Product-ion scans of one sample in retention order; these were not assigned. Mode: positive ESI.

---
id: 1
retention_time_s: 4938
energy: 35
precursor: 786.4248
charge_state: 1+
MZ: [606.3527, 607.4563, 624.5037, 625.4001, 769.3420]
intensity: [3, 14, 32, 100, 2]

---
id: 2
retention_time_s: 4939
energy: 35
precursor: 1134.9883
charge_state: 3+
MZ: [866.5784, 933.0286, 958.5065, 972.3069, 994.4832, 1123.0000, 1282.8640, 1415.3193, 1440.1356, 1458.7296]
intensity: [30, 32, 32, 100, 78, 38, 29, 29, 40, 31]

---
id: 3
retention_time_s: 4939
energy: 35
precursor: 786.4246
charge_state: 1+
MZ: [606.6097, 607.4891, 623.7945, 624.5768, 625.4725, 769.4114]
intensity: [6, 13, 2, 27, 100, 3]

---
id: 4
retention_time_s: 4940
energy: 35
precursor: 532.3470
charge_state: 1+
MZ: [225.2438, 301.1637, 336.8692, 353.0797, 354.3870, 407.2048, 415.4531, 472.9296, 515.1911, 516.1347]
intensity: [100, 7, 10, 11, 22, 9, 7, 7, 46, 12]

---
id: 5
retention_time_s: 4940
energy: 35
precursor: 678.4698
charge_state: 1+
MZ: [429.0265, 492.3549, 506.6125, 516.5035, 596.9346, 618.1279, 624.2698, 632.2601, 659.1269, 660.3203]
intensity: [24, 51, 25, 22, 23, 38, 24, 30, 37, 100]

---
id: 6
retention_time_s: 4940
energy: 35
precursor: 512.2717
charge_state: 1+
MZ: [340.6526, 420.6853, 429.3024, 435.6615, 453.0258, 483.4014, 484.5817, 490.4283, 494.3115, 495.0084]
intensity: [35, 100, 26, 30, 31, 30, 83, 58, 92, 40]

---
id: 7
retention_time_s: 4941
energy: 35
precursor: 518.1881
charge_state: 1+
MZ: [237.0732, 248.9274, 263.3167, 324.1943, 342.3805, 443.1933, 476.5529, 499.4232, 500.2170, 502.9506]
intensity: [27, 43, 33, 30, 48, 31, 39, 34, 100, 33]

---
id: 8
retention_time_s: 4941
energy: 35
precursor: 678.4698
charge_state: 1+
MZ: [410.3706, 422.2111, 438.8607, 492.2930, 534.4710, 568.3046, 609.0778, 611.3922, 631.9926, 660.2609]
intensity: [22, 34, 35, 36, 25, 32, 27, 26, 57, 100]

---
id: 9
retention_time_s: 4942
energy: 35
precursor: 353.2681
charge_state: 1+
MZ: [261.2118, 262.1916, 264.2496, 278.3251, 298.2280, 313.0003, 318.3025, 326.3840, 331.1478, 336.3000]
intensity: [18, 85, 4, 4, 4, 19, 6, 19, 7, 100]

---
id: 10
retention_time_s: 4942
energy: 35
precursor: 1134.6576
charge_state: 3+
MZ: [392.1943, 753.1364, 810.5333, 860.4590, 972.2435, 1006.3516, 1078.4845, 1116.5709, 1120.7853, 1440.1598]
intensity: [21, 15, 39, 11, 100, 14, 33, 41, 19, 42]

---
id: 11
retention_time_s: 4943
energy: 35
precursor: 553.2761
MZ: [287.1878, 327.3698, 361.1563, 403.1553, 454.2269, 493.0344, 509.2921, 517.5364, 534.6274, 535.3937]
intensity: [12, 11, 18, 12, 11, 14, 16, 12, 100, 90]

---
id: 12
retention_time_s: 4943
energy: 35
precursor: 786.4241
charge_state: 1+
MZ: [605.7669, 606.3796, 624.2586]
intensity: [2, 12, 100]

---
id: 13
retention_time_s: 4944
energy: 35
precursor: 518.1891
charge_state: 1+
MZ: [292.3424, 323.1536, 324.2063, 362.1299, 388.7469, 423.1003, 474.4602, 482.5728, 499.9082, 500.5584]
intensity: [30, 52, 100, 16, 16, 17, 27, 26, 27, 79]

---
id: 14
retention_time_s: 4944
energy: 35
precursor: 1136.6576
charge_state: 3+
MZ: [974.2871, 1051.1118, 1123.9182, 1209.5211, 1210.5498, 1284.5903, 1410.2905, 1441.2094, 1442.2169, 1458.8641]
intensity: [65, 70, 74, 72, 45, 51, 56, 100, 64, 45]

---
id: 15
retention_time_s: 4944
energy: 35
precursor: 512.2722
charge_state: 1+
MZ: [360.4349, 407.1844, 420.4836, 424.2408, 433.7784, 450.3690, 456.5108, 465.9771, 476.9207, 494.4171]
intensity: [18, 21, 37, 23, 35, 25, 23, 23, 24, 100]

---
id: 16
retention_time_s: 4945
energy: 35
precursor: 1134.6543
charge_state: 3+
MZ: [852.3134, 936.3734, 971.9449, 972.6277, 1004.3652, 1116.6206, 1440.7074, 1450.9845, 1458.4913, 1463.7083]
intensity: [55, 38, 43, 100, 47, 82, 39, 39, 40, 35]

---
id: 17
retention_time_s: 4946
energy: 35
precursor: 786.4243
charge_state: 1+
MZ: [605.6664, 606.5056, 622.3965, 623.6000, 624.3614, 768.3777]
intensity: [2, 15, 2, 14, 100, 2]

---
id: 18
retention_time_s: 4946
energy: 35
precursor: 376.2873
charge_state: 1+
MZ: [149.9857, 174.1576, 181.1529, 226.2668, 284.7751, 288.2784, 332.1857, 348.4085, 358.1678, 367.2301]
intensity: [10, 10, 17, 100, 18, 17, 13, 25, 89, 30]

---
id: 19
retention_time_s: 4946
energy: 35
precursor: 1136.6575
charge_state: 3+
MZ: [812.3011, 974.3760, 1050.9597, 1051.9138, 1118.4884, 1283.2202, 1284.0288, 1441.4547, 1459.0216, 1459.8434]
intensity: [86, 100, 50, 41, 54, 45, 47, 50, 45, 52]

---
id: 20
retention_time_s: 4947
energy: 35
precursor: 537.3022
MZ: [259.0862, 281.2290, 375.3433, 429.1180, 479.3118, 492.9174, 502.4194, 507.2358, 518.7614, 519.4498]
intensity: [29, 19, 100, 16, 16, 16, 14, 18, 44, 25]

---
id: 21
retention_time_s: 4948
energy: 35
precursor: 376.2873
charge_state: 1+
MZ: [226.2024, 302.2495, 311.3033, 317.0489, 320.1101, 326.9894, 344.9034, 358.1598, 359.2716, 367.3024]
intensity: [100, 12, 11, 14, 30, 16, 10, 39, 19, 43]

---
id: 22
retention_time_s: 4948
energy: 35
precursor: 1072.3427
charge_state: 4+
MZ: [409.3128, 508.3708, 844.1782, 908.4421, 909.1686, 1107.1083, 1234.8716, 1235.7810, 1259.7375, 1292.5300]
intensity: [15, 15, 28, 63, 26, 16, 100, 37, 17, 48]

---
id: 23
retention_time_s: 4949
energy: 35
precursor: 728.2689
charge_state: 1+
MZ: [302.0564, 513.4719, 531.2902, 663.2742, 669.4931, 675.1716, 682.2350, 693.2838, 710.1636, 710.8770]
intensity: [17, 32, 100, 18, 31, 38, 16, 20, 22, 21]

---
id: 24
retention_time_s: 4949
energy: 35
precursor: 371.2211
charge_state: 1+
MZ: [112.9657, 283.3355, 295.1195, 299.1975, 327.0019, 331.3418, 337.4004, 338.3253, 354.3253, 355.3296]
intensity: [5, 7, 7, 5, 4, 6, 5, 3, 78, 100]

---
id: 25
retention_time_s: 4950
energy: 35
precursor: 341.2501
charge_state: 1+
MZ: [247.2887, 307.2080, 325.1378]
intensity: [2, 7, 100]

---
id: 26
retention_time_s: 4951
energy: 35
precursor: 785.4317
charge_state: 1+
MZ: [604.2328, 605.3546, 622.3495, 623.3721, 767.1937]
intensity: [9, 16, 53, 100, 3]

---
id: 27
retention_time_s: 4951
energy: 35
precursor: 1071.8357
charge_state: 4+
MZ: [409.3504, 844.8086, 908.7268, 909.7003, 1234.8857, 1235.5417, 1259.7419, 1292.6937, 1321.7559, 1322.4469]
intensity: [27, 22, 53, 82, 88, 51, 38, 100, 22, 28]

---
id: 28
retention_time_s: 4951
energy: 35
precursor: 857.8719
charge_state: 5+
MZ: [409.3193, 708.8738, 843.2100, 908.6187, 909.3690, 969.6500, 1030.4977, 1096.2192, 1234.5857, 1258.9261]
intensity: [44, 42, 100, 78, 73, 38, 41, 46, 73, 48]

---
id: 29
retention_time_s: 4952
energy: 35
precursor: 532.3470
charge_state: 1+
MZ: [180.9734, 225.2405, 353.1580, 479.5471, 487.4391, 497.1963, 514.4742, 515.3259, 517.3479, 523.4582]
intensity: [13, 50, 29, 23, 16, 38, 100, 16, 13, 21]

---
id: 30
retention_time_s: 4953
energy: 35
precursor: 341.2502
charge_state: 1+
MZ: [307.3235, 325.1429]
intensity: [6, 100]

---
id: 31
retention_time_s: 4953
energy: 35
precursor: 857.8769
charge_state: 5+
MZ: [409.3267, 843.2091, 909.1950, 945.3835, 969.5692, 1007.5132, 1030.5930, 1064.1014, 1080.1134, 1234.9398]
intensity: [88, 100, 76, 53, 67, 54, 61, 72, 67, 61]

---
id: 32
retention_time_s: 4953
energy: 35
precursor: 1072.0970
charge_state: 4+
MZ: [409.2888, 908.5447, 909.4910, 1225.6582, 1234.7795, 1236.0685, 1249.1427, 1259.4579, 1292.6099, 1321.4845]
intensity: [22, 78, 25, 17, 100, 41, 13, 36, 74, 24]

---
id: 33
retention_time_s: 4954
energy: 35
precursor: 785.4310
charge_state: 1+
MZ: [604.3740, 605.4567, 622.3358, 623.4474, 766.6303, 767.5099]
intensity: [8, 14, 40, 100, 2, 3]

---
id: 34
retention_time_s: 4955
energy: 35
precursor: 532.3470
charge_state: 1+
MZ: [225.1943, 280.3270, 298.9540, 317.1570, 470.4136, 472.7399, 497.2538, 505.4436, 514.3204, 515.2778]
intensity: [59, 25, 18, 21, 19, 32, 30, 29, 100, 45]

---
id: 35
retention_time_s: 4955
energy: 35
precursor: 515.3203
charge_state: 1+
MZ: [227.1646, 265.2828, 377.4153, 405.3204, 423.3087, 441.2881, 451.5133, 459.1338, 479.4846, 497.3540]
intensity: [10, 8, 7, 16, 15, 35, 6, 6, 8, 100]

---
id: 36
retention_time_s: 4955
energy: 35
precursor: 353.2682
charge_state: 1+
MZ: [123.0685, 134.9502, 149.0382, 177.1660, 187.1674, 243.2537, 261.1696, 279.2505, 325.1925, 335.3636]
intensity: [4, 3, 4, 5, 4, 28, 100, 13, 4, 33]

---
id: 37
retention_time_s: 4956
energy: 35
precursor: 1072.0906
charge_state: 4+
MZ: [409.2191, 909.1547, 1025.5464, 1107.9650, 1225.6484, 1234.8394, 1235.6338, 1259.7173, 1292.4054, 1293.1044]
intensity: [23, 100, 18, 18, 23, 70, 43, 19, 41, 68]

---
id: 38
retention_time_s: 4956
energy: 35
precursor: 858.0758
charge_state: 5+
MZ: [409.2563, 779.3342, 843.1359, 908.8731, 945.1564, 969.8623, 1002.1321, 1006.9699, 1030.7932, 1235.6752]
intensity: [100, 78, 72, 76, 53, 57, 57, 88, 70, 74]

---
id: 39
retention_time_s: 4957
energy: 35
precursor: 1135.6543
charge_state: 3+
MZ: [820.2114, 866.6089, 958.7297, 994.1201, 1050.8524, 1180.7649, 1181.4220, 1283.1379, 1440.2947, 1458.9244]
intensity: [22, 46, 27, 53, 37, 22, 28, 100, 33, 72]

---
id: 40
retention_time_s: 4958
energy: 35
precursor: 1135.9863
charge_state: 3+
MZ: [958.6061, 994.0096, 1180.8108, 1181.9004, 1209.4722, 1364.3218, 1416.9679, 1441.3955, 1458.2257, 1458.9872]
intensity: [40, 50, 53, 36, 44, 35, 49, 33, 47, 100]

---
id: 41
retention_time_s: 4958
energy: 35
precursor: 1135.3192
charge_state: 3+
MZ: [656.7686, 819.9218, 972.6138, 994.2125, 1180.8236, 1209.4623, 1282.7644, 1364.3722, 1458.5031, 1459.1884]
intensity: [35, 48, 45, 63, 65, 77, 55, 88, 100, 34]

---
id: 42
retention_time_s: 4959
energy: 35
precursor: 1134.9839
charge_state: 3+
MZ: [820.0573, 1050.7817, 1122.9814, 1181.0287, 1209.1372, 1283.1324, 1408.6389, 1440.3705, 1458.7988, 1515.0646]
intensity: [41, 90, 40, 62, 37, 100, 38, 42, 83, 37]

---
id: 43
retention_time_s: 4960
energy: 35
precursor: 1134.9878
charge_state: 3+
MZ: [820.1471, 1051.0601, 1209.3655, 1282.9263, 1302.1450, 1364.5221, 1440.3402, 1458.3328, 1486.3268, 1514.7899]
intensity: [45, 52, 69, 100, 43, 32, 52, 63, 32, 33]

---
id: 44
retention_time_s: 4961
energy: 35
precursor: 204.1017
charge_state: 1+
MZ: [114.0385, 126.0198, 144.0321, 147.0742, 167.9317, 174.0356, 186.0428, 188.0018, 189.0311, 204.0991]
intensity: [4, 8, 11, 4, 7, 5, 6, 9, 100, 9]

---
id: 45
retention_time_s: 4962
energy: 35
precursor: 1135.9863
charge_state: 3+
MZ: [994.3492, 1050.8328, 1051.7733, 1180.7257, 1209.3083, 1282.8220, 1365.4816, 1440.8293, 1458.4163, 1459.3530]
intensity: [71, 70, 55, 56, 83, 67, 35, 87, 100, 60]

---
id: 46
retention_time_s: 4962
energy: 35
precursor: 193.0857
MZ: [105.0277, 107.0335, 135.0136, 139.0560, 150.9950, 152.0875, 161.0526, 162.9452, 165.0738, 175.0269]
intensity: [5, 4, 21, 5, 9, 4, 8, 100, 62, 4]

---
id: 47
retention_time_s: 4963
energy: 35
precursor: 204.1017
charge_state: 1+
MZ: [113.9140, 125.9788, 143.9685, 146.9893, 162.9685, 168.0244, 176.0464, 185.9879, 189.0005, 204.0983]
intensity: [4, 9, 9, 7, 6, 7, 6, 5, 100, 11]

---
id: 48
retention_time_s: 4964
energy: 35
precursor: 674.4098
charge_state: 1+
MZ: [244.9633, 307.2357, 477.2762, 495.0916, 533.7534, 556.5535, 615.4593, 616.3954, 655.6317, 656.4816]
intensity: [14, 17, 100, 60, 9, 9, 13, 9, 15, 48]

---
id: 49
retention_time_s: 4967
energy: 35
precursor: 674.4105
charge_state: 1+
MZ: [245.1723, 307.2049, 477.3746, 494.6838, 495.3058, 615.5576, 616.5822, 630.0723, 654.4855, 656.4352]
intensity: [24, 14, 100, 16, 34, 10, 9, 6, 7, 94]

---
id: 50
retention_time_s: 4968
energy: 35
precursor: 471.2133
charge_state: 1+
MZ: [217.9554, 256.9673, 307.1387, 315.3444, 413.4528, 421.3322, 430.0605, 443.4732, 452.4323, 453.2916]
intensity: [11, 7, 100, 6, 6, 6, 39, 8, 10, 17]

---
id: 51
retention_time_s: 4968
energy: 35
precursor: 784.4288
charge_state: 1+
MZ: [604.3006, 622.3458, 766.4523]
intensity: [16, 100, 3]

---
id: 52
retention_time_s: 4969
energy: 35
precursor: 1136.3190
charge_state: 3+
MZ: [822.1956, 994.5569, 995.1638, 1050.8738, 1209.5485, 1283.2639, 1365.7373, 1417.6324, 1441.3451, 1458.7856]
intensity: [43, 32, 29, 48, 83, 100, 31, 36, 46, 95]

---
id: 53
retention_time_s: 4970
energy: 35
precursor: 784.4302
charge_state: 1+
MZ: [604.3973, 622.3286]
intensity: [14, 100]

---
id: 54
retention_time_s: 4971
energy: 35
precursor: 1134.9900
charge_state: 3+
MZ: [469.3003, 702.0283, 897.6422, 972.3480, 1054.6562, 1116.3066, 1122.6792, 1364.2036, 1458.3715, 1514.7926]
intensity: [26, 27, 45, 43, 31, 100, 50, 28, 84, 67]

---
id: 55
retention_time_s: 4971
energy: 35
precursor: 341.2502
MZ: [108.9635, 120.9437, 135.0547, 146.8517, 149.0802, 161.0333, 231.1457, 247.3088, 305.1711, 323.2195]
intensity: [2, 4, 3, 3, 2, 3, 2, 6, 3, 100]

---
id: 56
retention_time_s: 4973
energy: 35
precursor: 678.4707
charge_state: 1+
MZ: [422.3846, 429.3061, 487.7793, 491.2134, 516.2692, 518.3542, 519.5836, 537.2977, 642.9608, 660.5428]
intensity: [15, 34, 10, 100, 24, 9, 27, 12, 21, 37]

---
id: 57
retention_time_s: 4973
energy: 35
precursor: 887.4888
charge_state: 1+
MZ: [291.1460, 455.1465, 546.8128, 623.5691, 651.2999, 795.4459, 829.6608, 851.0925, 868.7469, 869.3975]
intensity: [31, 100, 11, 11, 20, 10, 24, 13, 18, 11]

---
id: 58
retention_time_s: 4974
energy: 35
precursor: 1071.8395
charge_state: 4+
MZ: [409.2430, 843.1782, 908.6493, 909.4235, 910.0896, 1234.9067, 1235.7004, 1260.0720, 1293.1224, 1321.7227]
intensity: [15, 18, 26, 44, 19, 59, 64, 20, 100, 17]

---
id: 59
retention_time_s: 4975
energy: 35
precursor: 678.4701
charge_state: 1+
MZ: [371.6722, 422.3267, 429.1359, 488.2203, 491.3910, 497.6002, 516.0541, 519.4128, 646.1334, 660.3799]
intensity: [38, 35, 39, 76, 100, 29, 45, 73, 19, 72]

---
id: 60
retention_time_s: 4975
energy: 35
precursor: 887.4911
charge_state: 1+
MZ: [273.1339, 289.3074, 455.3065, 495.3276, 529.2940, 579.6726, 679.2472, 686.2459, 706.7995, 813.6700]
intensity: [34, 13, 100, 23, 22, 14, 15, 16, 20, 15]

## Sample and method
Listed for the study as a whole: Petroselinum crispum, blank sample
Acquired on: LTQ-FT (Thermo Fisher Scientific)
Sample: cultivar: Paramount; treatment: greenhouse grown, 34S labeled; tissue: shoot; organism: Petroselinum crispum
Dataset: LC-MS analysis of parsley
